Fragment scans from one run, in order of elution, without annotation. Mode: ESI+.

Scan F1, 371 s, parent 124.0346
# Peak m/z;I
80.0500;972
97.0488;777
118.0379;999

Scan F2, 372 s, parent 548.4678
# Peak m/z;I
170.0626;37
184.0736;47
203.1489;41
212.9709;34
219.1765;383
220.1784;61
221.1829;35
270.2816;500
271.2849;129
288.2980;50
503.9456;36
544.5991;40
546.4547;73
548.4698;999

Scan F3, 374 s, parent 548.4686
# Peak m/z;I
123.0582;23
203.1433;73
219.1775;281
220.1825;82
259.1780;32
270.2820;433
271.2823;102
288.2327;22
288.2914;41
289.3022;22
339.2086;27
374.2505;22
428.1371;22
548.4672;999

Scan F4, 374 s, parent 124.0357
# Peak m/z;I
84.9589;723
107.0637;827
119.1333;999

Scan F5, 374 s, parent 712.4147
# Peak m/z;I
184.0753;674
185.0732;82
193.0472;52
204.0908;81
219.1772;79
274.0947;157
292.1025;96
333.1668;49
655.3448;153
656.3411;70
665.1555;57
708.5444;243
709.5427;244
712.4157;999

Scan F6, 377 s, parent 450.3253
# Peak m/z;I
120.0116;76
137.9875;26
138.0225;922
139.0209;26
180.0341;68
198.0434;91
200.0345;35
331.2197;34
339.2510;33
381.1966;27
403.7643;34
404.2669;45
447.4124;36
450.3257;999

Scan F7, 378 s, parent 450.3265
# Peak m/z;I
86.1019;29
120.0075;19
138.0226;538
139.0242;45
160.0498;20
198.0415;63
213.9811;18
218.0582;21
274.0940;20
313.0203;21
339.2315;20
339.2857;20
359.1741;20
450.3260;999

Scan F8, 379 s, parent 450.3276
# Peak m/z;I
85.1035;30
120.0134;32
138.0232;597
139.0260;22
155.0869;21
198.0467;98
331.2185;30
339.1563;22
346.3927;25
390.7904;27
412.2362;25
413.0997;29
448.2654;26
450.3267;999

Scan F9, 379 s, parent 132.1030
# Peak m/z;I
86.0973;603
100.0151;152
111.0136;156
132.1009;999

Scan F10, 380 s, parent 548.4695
# Peak m/z;I
184.0765;93
191.0381;57
219.1775;296
220.1832;55
270.2798;329
271.2833;124
288.2914;66
313.2896;46
330.4038;47
343.1988;68
382.2382;57
392.3036;47
450.3189;61
548.4681;999

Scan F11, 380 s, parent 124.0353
# Peak m/z;I
80.0483;666
113.9625;999
114.0405;697
116.9708;726

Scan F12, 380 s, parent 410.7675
# Peak m/z;I
153.0272;134
222.9951;207
274.0023;134
293.1730;199
331.2179;268
343.1953;763
344.1913;284
350.0969;162
353.2679;187
361.2057;999
362.2090;435
364.2291;138
381.7549;195
410.7634;979

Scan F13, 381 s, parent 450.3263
# Peak m/z;I
109.0973;38
138.0231;670
140.0148;89
198.0507;43
241.0832;42
273.8799;37
321.0335;38
331.2089;56
402.7678;51
403.7496;74
405.1654;38
435.3122;38
448.2847;68
450.3280;999

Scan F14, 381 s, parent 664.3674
# Peak m/z;I
95.0886;92
118.0924;88
177.0337;178
190.0045;136
199.0740;74
233.0544;88
237.1519;104
270.9195;78
279.9341;85
331.2132;175
529.3909;76
589.3396;164
646.3423;74
664.3697;999

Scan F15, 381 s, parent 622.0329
# Peak m/z;I
81.0726;42
152.0664;43
184.0752;121
239.0718;42
281.0927;45
293.0878;62
348.1015;43
414.7748;57
423.7882;45
478.3285;58
522.6150;50
540.0014;76
576.8606;46
622.0309;999

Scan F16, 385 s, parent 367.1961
# Peak m/z;I
93.0696;65
109.1038;53
135.0821;50
135.1241;40
209.0520;57
252.8990;37
279.1172;35
285.2035;45
291.7006;55
300.1889;57
311.2944;71
331.2085;61
365.0826;42
367.1943;999

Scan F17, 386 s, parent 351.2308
# Peak m/z;I
79.0572;98
91.0569;108
138.0502;95
141.0945;115
184.0802;124
195.0744;92
289.1269;98
313.2034;147
314.2141;108
331.2196;115
332.2207;203
334.7151;108
349.2416;197
351.2357;999

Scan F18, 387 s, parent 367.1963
# Peak m/z;I
119.0206;99
131.0843;106
156.0046;63
170.0194;61
179.1819;61
181.0474;70
231.1051;59
237.2558;70
294.1182;79
311.2460;74
311.3020;135
340.2944;59
349.2539;140
367.1949;999

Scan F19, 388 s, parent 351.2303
# Peak m/z;I
95.0874;92
111.0474;92
158.1040;85
173.0797;107
187.0348;96
196.0453;85
257.3019;96
270.1043;78
287.9048;78
321.1764;107
329.2583;121
331.2161;149
349.2401;103
351.2261;999

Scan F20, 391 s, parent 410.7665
# Peak m/z;I
163.0188;137
170.0325;130
181.0288;124
195.1260;130
331.2241;238
332.0482;114
343.1587;160
343.1971;999
344.1917;185
357.2388;140
361.2041;534
365.6791;111
367.1947;293
410.7635;384

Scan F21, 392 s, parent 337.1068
# Peak m/z;I
161.1090;115
200.9372;97
203.1310;110
206.2436;180
210.9235;124
218.0243;124
231.2139;115
248.9355;92
278.9273;134
279.2686;129
281.0680;124
311.0572;115
335.1712;138
337.1028;999

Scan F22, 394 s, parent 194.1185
# Peak m/z;I
89.0539;64
95.0850;74
128.9842;67
135.0467;141
137.0560;110
143.0499;74
155.0188;86
157.0113;86
158.0757;49
158.9878;95
181.1055;126
183.0209;98
188.9575;70
194.1210;999

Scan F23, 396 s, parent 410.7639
# Peak m/z;I
161.0401;89
163.0157;175
203.0630;89
215.0276;89
229.0795;132
331.2155;205
343.1945;661
344.1956;89
349.2975;103
361.2026;387
381.7744;132
382.2504;255
397.7402;89
410.7673;999

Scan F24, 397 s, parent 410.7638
# Peak m/z;I
86.0989;166
184.0763;154
331.2171;234
343.1045;105
343.1980;999
344.2039;222
357.2340;114
361.2059;586
365.2811;139
381.7495;102
381.9713;99
384.2193;145
387.7625;139
410.7620;734

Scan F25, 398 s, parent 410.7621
# Peak m/z;I
86.0978;243
171.8121;233
198.0528;149
249.1630;131
313.1782;135
313.2096;201
318.2239;187
331.2164;261
343.1929;985
344.2022;509
361.2051;999
372.7588;154
392.3261;140
410.7616;990

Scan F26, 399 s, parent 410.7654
# Peak m/z;I
142.0013;87
163.0143;102
303.1831;145
321.8865;75
333.2082;111
339.2306;184
343.1395;126
343.1936;842
344.1983;360
361.2066;999
372.7522;145
381.7664;87
408.2872;73
410.7626;598

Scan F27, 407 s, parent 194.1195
# Peak m/z;I
98.9917;115
126.0899;90
135.0485;90
136.0507;107
162.0603;122
180.0568;125
194.1219;999

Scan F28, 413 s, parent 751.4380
# Peak m/z;I
146.9834;321
152.0776;51
184.0742;415
476.3073;51
549.4952;107
550.4982;52
571.4619;84
572.4711;44
606.5626;53
695.4500;55
706.5189;59
728.5342;74
748.6071;45
751.4371;999

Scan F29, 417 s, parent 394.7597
# Peak m/z;I
86.0974;407
303.1852;839
304.1885;224
313.1960;208
331.2175;999
348.1929;144
349.2329;352
372.7494;186
373.2467;291
381.7534;679
382.2522;381
382.7602;170
392.3061;170
393.2376;199

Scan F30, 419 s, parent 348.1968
# Peak m/z;I
119.0858;45
161.0793;43
203.1108;41
203.1441;136
204.1550;33
219.1753;343
220.1827;83
235.0589;38
281.1447;37
286.0811;36
326.8470;42
335.1549;380
336.1573;56
348.1988;999

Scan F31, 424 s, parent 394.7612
# Peak m/z;I
275.0647;176
285.1787;165
303.1863;995
311.1934;195
313.2085;582
314.2082;195
331.2138;999
348.2015;329
348.6931;149
372.7509;482
381.7518;945
382.2522;245
384.2515;230
392.3193;264

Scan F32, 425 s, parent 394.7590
# Peak m/z;I
163.0163;233
177.0063;166
184.0764;316
285.1779;137
303.1837;999
314.2081;163
331.2173;495
332.2220;345
333.2156;182
348.1996;278
373.2457;329
381.7488;322
382.2532;294
392.7696;134

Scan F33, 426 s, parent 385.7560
# Peak m/z;I
86.0942;237
125.0004;233
163.0183;381
217.9008;201
295.1922;364
303.1821;311
311.1869;356
329.1974;438
331.2122;999
332.2077;201
339.2233;385
374.2550;225
383.3363;164
385.7536;516

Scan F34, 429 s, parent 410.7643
# Peak m/z;I
86.0973;225
125.0013;358
149.0166;170
184.0721;229
199.0290;165
335.2065;358
339.2218;284
341.1595;174
343.1947;995
344.2090;234
349.2329;390
361.2073;578
384.2168;188
410.7653;999

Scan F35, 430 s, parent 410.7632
# Peak m/z;I
86.0964;229
124.9981;128
163.0155;138
177.0515;118
203.0346;131
313.2046;124
321.6855;121
331.2175;185
343.2018;999
344.1954;219
361.2092;494
384.2308;172
394.7666;165
410.7682;548

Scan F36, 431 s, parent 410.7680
# Peak m/z;I
125.0007;175
184.0765;277
200.0746;128
285.1762;115
303.1825;209
321.2397;128
331.2302;182
339.2219;233
343.1986;999
361.2104;614
362.2187;145
372.2452;111
392.2334;182
410.7646;526

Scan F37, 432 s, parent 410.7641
# Peak m/z;I
125.0008;130
187.0157;94
303.1814;94
313.2132;179
322.1624;94
331.2122;218
339.1663;94
343.1958;999
361.2056;433
372.7589;130
392.7796;106
395.2507;100
409.2549;91
410.7638;533

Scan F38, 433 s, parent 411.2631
# Peak m/z;I
87.1021;107
163.0157;137
313.2054;140
323.1825;117
339.2175;140
340.2306;172
343.2018;999
344.1936;133
361.2067;872
372.2139;153
380.9980;117
381.7572;185
385.7574;130
386.7559;199

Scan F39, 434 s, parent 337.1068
# Peak m/z;I
177.0441;61
177.1606;41
184.8859;47
312.8575;52
319.2226;102
320.2292;44
322.8187;61
332.2123;50
335.2280;64
337.1030;999

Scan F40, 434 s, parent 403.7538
# Peak m/z;I
86.0975;249
97.0680;194
120.0852;999
166.0855;651
303.1884;312
311.1949;389
329.1973;240
339.1731;194
344.2042;240
367.2093;289
385.7573;705
385.9883;325
386.7593;226
394.7682;524

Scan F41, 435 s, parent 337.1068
# Peak m/z;I
95.0857;129
99.9858;89
210.1919;163
309.1493;99
317.1409;168
317.1975;119
329.9730;109
331.2202;292
333.9461;109
337.1037;999

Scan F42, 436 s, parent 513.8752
# Peak m/z;I
163.0190;276
239.2440;223
311.1927;273
329.2009;215
331.2172;505
339.2211;168
385.7556;643
386.2561;484
394.7605;999
395.2690;288
395.7642;217
476.3182;860
478.3318;438
479.3370;278

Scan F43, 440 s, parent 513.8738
# Peak m/z;I
239.2386;442
257.2449;307
275.2589;196
311.1884;496
313.2038;281
331.2156;999
332.2227;215
385.7566;864
386.2607;289
394.7631;731
395.2622;185
476.3158;628
478.3209;596
479.3378;368

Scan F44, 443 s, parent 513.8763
# Peak m/z;I
303.1719;206
311.1913;542
313.2108;198
329.1983;484
331.2195;457
385.7532;818
386.2603;452
386.7621;269
394.7620;999
395.2674;600
476.3127;346
477.3078;181
478.3289;319
479.3371;218

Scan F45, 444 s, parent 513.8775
# Peak m/z;I
257.2500;151
303.1826;201
311.1890;203
313.2044;214
329.1984;322
331.2151;579
385.7544;999
386.2548;234
394.7666;954
395.2666;320
406.2692;158
476.3120;616
477.3193;156
478.3322;376

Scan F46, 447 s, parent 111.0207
# Peak m/z;I
88.0038;317
97.0089;830
98.0072;366
100.0135;232
101.0089;197
106.0140;795
107.0131;176
109.0201;999
111.0170;162

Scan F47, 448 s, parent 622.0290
# Peak m/z;I
158.1203;58
184.0744;96
225.9298;52
244.9560;52
351.1412;71
352.9310;52
378.9612;53
403.9358;66
417.7617;50
478.3130;53
535.7376;66
540.0045;101
620.3398;58
622.0262;999

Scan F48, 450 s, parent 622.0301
# Peak m/z;I
182.9618;50
184.0743;137
204.9797;51
246.9224;102
265.9593;56
285.9615;50
287.9467;101
455.9926;48
510.9199;54
540.0157;50
588.6489;51
591.4203;54
619.3610;59
622.0315;999

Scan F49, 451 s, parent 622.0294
# Peak m/z;I
189.1713;57
247.9269;57
271.9447;77
308.9318;55
393.9789;139
477.3224;91
496.2241;55
540.0095;65
608.7625;60
619.1758;57
619.3696;117
619.4196;77
620.3776;69
622.0273;999

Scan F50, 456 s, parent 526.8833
# Peak m/z;I
311.1931;709
313.2013;216
314.2130;224
329.2025;480
331.2177;761
332.2145;277
339.2197;216
385.7581;999
386.2597;304
394.7590;823
395.2552;475
476.3067;484
477.3110;308
478.3313;700

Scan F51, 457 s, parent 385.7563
# Peak m/z;I
86.0986;289
109.1031;307
124.9994;227
163.0140;241
293.1830;193
295.1937;179
311.1910;692
313.2061;272
329.1749;200
329.2003;520
331.2156;999
332.2234;551
338.3439;482
385.7602;372

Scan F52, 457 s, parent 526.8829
# Peak m/z;I
125.0010;154
303.1884;242
311.1877;437
329.2063;324
331.2189;641
385.7496;688
386.2632;302
386.7733;214
394.7624;999
395.2576;543
476.3151;245
478.3030;166
478.3349;481
525.3719;182

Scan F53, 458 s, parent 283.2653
# Peak m/z;I
84.0884;603
107.0779;520
109.0948;833
121.1021;645
125.1027;603
125.1339;708
135.1216;999
169.2059;645
171.1423;624
181.1355;666
228.8898;624
239.0909;500
242.2854;520
247.2412;833

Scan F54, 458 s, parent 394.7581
# Peak m/z;I
132.1031;480
139.0758;365
163.0152;451
168.9780;317
229.9462;317
274.1313;423
303.1955;317
304.1913;471
331.2197;999
333.2417;346
372.7657;451
381.7596;663
390.7640;538
392.3254;317

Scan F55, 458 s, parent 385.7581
# Peak m/z;I
137.1343;119
278.1513;119
311.1928;634
312.1893;177
313.2049;504
321.2124;147
329.1995;416
330.2095;518
331.2155;999
332.2286;133
338.3449;280
349.2202;188
383.2779;372
385.7613;266

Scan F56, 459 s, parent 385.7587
# Peak m/z;I
109.1011;119
125.0021;246
163.0142;127
293.1781;144
311.1884;555
313.2088;439
329.2004;804
330.2069;173
331.2193;999
332.2209;167
334.2086;127
338.3476;311
349.2269;136
383.2787;159

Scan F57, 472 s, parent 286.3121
# Peak m/z;I
89.0857;156
118.0000;128
161.1135;72
173.1356;100
221.9660;116
245.1147;76
256.8840;80
261.8962;116
261.9912;80
268.2906;104
286.3096;999

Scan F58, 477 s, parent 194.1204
# Peak m/z;I
118.0967;52
135.0423;271
135.1196;78
142.9873;65
170.9621;82
171.0166;62
194.1230;999

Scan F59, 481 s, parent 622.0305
# Peak m/z;I
204.0849;69
248.9205;73
254.9277;88
262.2516;63
337.0807;63
340.1854;115
351.0258;82
413.9786;99
475.9987;82
502.3036;61
540.0032;67
619.3754;61
620.3949;82
622.0295;999

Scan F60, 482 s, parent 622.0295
# Peak m/z;I
113.9931;53
202.9673;52
246.9025;52
290.9355;72
331.9662;112
451.8885;60
476.0004;120
539.9910;65
573.3678;57
609.6414;50
618.3834;58
619.3624;64
620.2822;53
622.0292;999

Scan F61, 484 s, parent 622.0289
# Peak m/z;I
146.0003;55
175.1369;53
227.9302;53
247.9369;56
264.2774;113
393.9716;69
415.9734;60
478.3093;69
540.0032;102
558.0137;69
619.2809;58
619.3690;81
620.3723;174
622.0254;999

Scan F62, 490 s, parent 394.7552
# Peak m/z;I
115.0372;326
125.0000;642
174.9908;530
184.0426;336
288.0352;316
303.1860;724
306.1913;326
313.2111;999
327.1662;336
329.1613;540
331.2177;724
353.2857;377
373.7578;418
391.2551;316

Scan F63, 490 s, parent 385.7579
# Peak m/z;I
303.1826;136
311.0918;123
311.1966;515
313.2016;210
329.2014;570
331.2151;999
332.2254;154
338.3524;114
339.3404;120
349.2290;142
374.2489;123
383.2745;210
383.4391;123
385.7618;318

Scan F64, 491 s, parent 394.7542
# Peak m/z;I
86.0944;298
125.0013;447
181.0325;469
189.0072;215
284.2744;254
286.1643;210
303.1877;447
311.1826;221
326.1719;320
331.1621;276
331.2199;999
346.1940;243
357.2233;458
372.7592;392

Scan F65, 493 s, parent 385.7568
# Peak m/z;I
123.1176;312
184.0754;175
259.1725;156
311.1886;734
313.2074;521
329.2074;582
330.2094;180
331.2207;999
338.3393;275
349.2311;298
380.2882;166
383.2704;331
383.4463;223
385.7602;483

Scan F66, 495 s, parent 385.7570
# Peak m/z;I
121.1049;167
184.0709;198
198.9684;294
270.0692;167
311.1895;959
313.2094;538
321.2013;188
329.2071;938
331.2162;999
338.3410;487
349.2266;177
377.2635;167
383.2716;401
385.7619;309

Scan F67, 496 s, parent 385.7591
# Peak m/z;I
83.0180;138
162.9474;129
244.1554;125
281.2540;174
311.1934;553
313.2048;370
314.2169;125
318.8153;120
329.2063;312
331.2181;999
332.1503;120
339.2251;165
341.1894;143
385.7646;152

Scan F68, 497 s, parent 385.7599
# Peak m/z;I
83.0843;206
175.8483;219
181.0223;193
293.1820;438
311.1911;999
312.2064;361
313.1960;361
329.2018;425
331.2177;780
338.3441;412
354.2296;232
383.2815;374
383.4399;245
385.7612;258

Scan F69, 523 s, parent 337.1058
# Peak m/z;I
95.0490;73
125.0210;69
158.9773;69
179.0691;80
184.0760;80
185.0752;90
194.1323;83
236.2357;97
251.8589;163
298.3125;333
299.3188;316
335.2088;104
335.2471;80
337.1042;999

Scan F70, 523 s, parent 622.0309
# Peak m/z;I
117.0973;52
220.9858;49
228.9203;37
243.9435;79
256.0640;44
287.9472;52
289.9436;107
290.9230;67
413.9890;41
540.0120;104
619.3689;132
619.4323;59
620.3758;61
622.0322;999

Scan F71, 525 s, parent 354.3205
# Peak m/z;I
77.0012;157
99.0618;123
135.0813;138
147.0863;103
169.0017;108
189.1273;148
313.2922;182
331.2637;231
331.3033;768
332.2740;123
332.3174;123
333.8251;123
352.2299;123
354.3243;999

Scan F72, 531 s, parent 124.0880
# Peak m/z;I
100.0335;85
115.9646;77
116.9723;192
124.0890;999

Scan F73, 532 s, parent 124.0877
# Peak m/z;I
80.0486;101
107.0576;71
115.9648;175
116.9787;79
124.0893;999

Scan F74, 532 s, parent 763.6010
# Peak m/z;I
124.9998;46
184.0745;999
185.0776;108
186.0791;27
759.5735;69
760.5847;379
761.5877;156
763.5985;24

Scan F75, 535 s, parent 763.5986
# Peak m/z;I
125.0006;40
184.0750;999
185.0777;107
186.0808;28
759.5742;70
760.5846;343
761.5897;146
763.6046;25

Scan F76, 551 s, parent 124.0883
# Peak m/z;I
116.9729;97
124.0876;999

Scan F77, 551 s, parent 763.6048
# Peak m/z;I
125.0011;45
184.0750;999
185.0782;99
759.5729;55
760.5833;304
761.5859;115
763.6038;57

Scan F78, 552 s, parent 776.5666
# Peak m/z;I
126.0540;92
184.0751;999
185.0741;60
204.0877;241
264.2706;259
265.2759;79
292.1033;107
366.1424;156
385.2759;143
389.3053;114
478.3268;64
548.5471;62
774.5854;58
776.5739;153

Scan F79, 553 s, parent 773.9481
# Peak m/z;I
138.0552;121
184.0745;999
186.0774;121
204.0898;143
264.2695;87
274.0937;139
282.2848;81
292.1047;80
366.1461;155
385.2722;114
548.5430;88
629.5430;81
758.5648;83
770.5661;86

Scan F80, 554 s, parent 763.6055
# Peak m/z;I
125.0006;32
184.0750;999
185.0782;92
759.5701;39
760.5845;209
761.5884;104
763.6057;51

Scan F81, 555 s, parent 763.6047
# Peak m/z;I
125.0014;41
184.0750;999
185.0778;76
186.0791;21
759.5772;44
760.5860;250
761.5887;97
763.6053;59

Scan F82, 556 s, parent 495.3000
# Peak m/z;I
79.0539;28
81.0686;34
99.0815;18
123.1162;18
184.0770;24
191.0044;18
267.2563;18
283.2880;18
288.2855;17
299.1010;20
322.2343;18
395.7191;19
492.5186;23
495.3012;999

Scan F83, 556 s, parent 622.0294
# Peak m/z;I
123.0501;57
182.9750;61
185.9542;109
246.9260;71
261.1760;62
290.8899;66
331.9452;68
455.9782;78
476.0065;64
540.0082;140
619.2802;85
619.3602;68
619.3984;61
622.0295;999

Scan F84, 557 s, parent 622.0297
# Peak m/z;I
99.0838;52
125.0030;76
266.9327;49
267.9214;46
274.9325;52
290.9341;52
293.7120;65
312.9304;54
376.3212;63
393.9755;48
522.9475;51
539.9918;80
619.3555;112
622.0291;999

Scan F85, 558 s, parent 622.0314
# Peak m/z;I
158.0995;48
245.9396;73
247.9339;101
283.9742;50
287.9527;90
289.9481;90
393.9681;59
419.2269;48
455.9759;69
475.9901;53
477.9869;118
619.3649;136
620.3900;95
622.0319;999

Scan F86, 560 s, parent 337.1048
# Peak m/z;I
83.0847;123
164.8736;80
200.2050;169
251.9074;80
259.1436;102
273.1132;51
292.8993;161
310.9046;85
314.2769;72
319.1978;68
321.3157;169
335.2240;106
337.1058;999

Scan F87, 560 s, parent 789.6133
# Peak m/z;I
125.0007;47
184.0749;999
185.0779;90
605.5598;21
785.5820;36
786.5959;156
787.6014;73
789.6162;84

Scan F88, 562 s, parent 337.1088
# Peak m/z;I
119.0843;48
149.0105;101
149.1014;101
186.0841;238
198.9952;97
257.8926;136
260.8653;84
282.2817;97
319.3020;132
321.3140;53
335.1256;123
337.1059;999

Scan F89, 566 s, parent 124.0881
# Peak m/z;I
97.0372;38
102.9560;48
115.9610;89
116.9699;45
124.0897;999

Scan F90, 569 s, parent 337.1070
# Peak m/z;I
109.1038;108
201.8717;71
203.8778;97
215.9197;71
221.0671;74
254.1971;97
256.9730;82
294.0415;67
308.8969;93
310.8301;78
322.3274;67
335.1924;82
335.2304;67
337.1096;999

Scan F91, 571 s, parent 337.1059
# Peak m/z;I
88.0760;255
99.0463;284
151.0375;294
181.0489;186
181.1225;186
188.9104;362
199.0257;186
245.0447;176
298.3131;206
333.3020;176
335.1496;245
337.1079;999

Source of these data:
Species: Mus musculus
Mass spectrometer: Bruker impact HD (Q-TOF)
Sample: time: embryonic day 17.5; material: fetal brain
Title: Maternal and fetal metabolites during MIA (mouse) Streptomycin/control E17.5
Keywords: microbiome, fetomaternal, pregnancy, antibiotics
